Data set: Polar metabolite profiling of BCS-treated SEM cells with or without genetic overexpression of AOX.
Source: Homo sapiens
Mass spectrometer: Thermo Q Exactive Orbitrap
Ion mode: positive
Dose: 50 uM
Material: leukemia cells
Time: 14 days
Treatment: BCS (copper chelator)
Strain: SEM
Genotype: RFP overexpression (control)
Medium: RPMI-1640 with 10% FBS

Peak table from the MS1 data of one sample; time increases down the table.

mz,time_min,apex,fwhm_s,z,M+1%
111.059,6.38,6.0e4,19,-,-
162.112,6.38,5.1e4,22,-,-
388.252,6.38,4.8e4,48,-,-
182.190,6.38,4.7e4,18,-,-
119.081,6.40,3.7e5,34,-,-
156.065,6.40,1.6e5,22,-,-
147.076,6.40,7.8e4,39,-,-
156.063,6.40,6.4e4,19,-,-
820.910,6.40,5.9e4,31,-,-
438.076,6.40,5.3e4,22,-,-
436.929,6.40,5.1e4,16,-,-
91.039,6.40,4.7e4,16,-,-
172.067,6.43,6.3e4,19,-,-
89.107,6.43,5.0e4,16,-,-
89.079,6.43,4.5e4,39,-,-
175.148,6.43,3.8e4,16,-,-
184.108,6.45,3.7e5,42,-,-
222.097,6.45,1.7e5,35,-,-
178.086,6.45,6.6e4,12,-,-
151.057,6.45,6.2e4,7,-,-
806.934,6.45,4.2e4,33,-,-
153.065,6.45,3.7e4,7,-,-
167.033,6.48,6.0e4,97,-,-
685.194,6.48,3.9e4,10,-,-
189.993,6.48,3.9e4,23,-,-
281.138,6.48,3.7e4,16,-,-
141.066,6.50,1.9e5,16,-,-
390.980,6.50,4.7e4,21,-,-
273.071,6.50,4.5e4,29,-,-
198.112,6.50,3.8e4,19,-,-
185.128,6.53,1.1e5,88,-,-
772.962,6.53,1.1e5,33,1,38
373.279,6.53,9.0e4,24,-,-
172.060,6.53,4.5e4,41,-,-
207.123,6.53,3.9e4,36,-,-
232.081,6.55,3.4e5,23,1,12
159.076,6.55,1.6e5,19,-,-
118.122,6.55,1.6e5,19,-,-
189.087,6.55,1.0e5,42,-,-
416.000,6.55,5.7e4,17,-,-
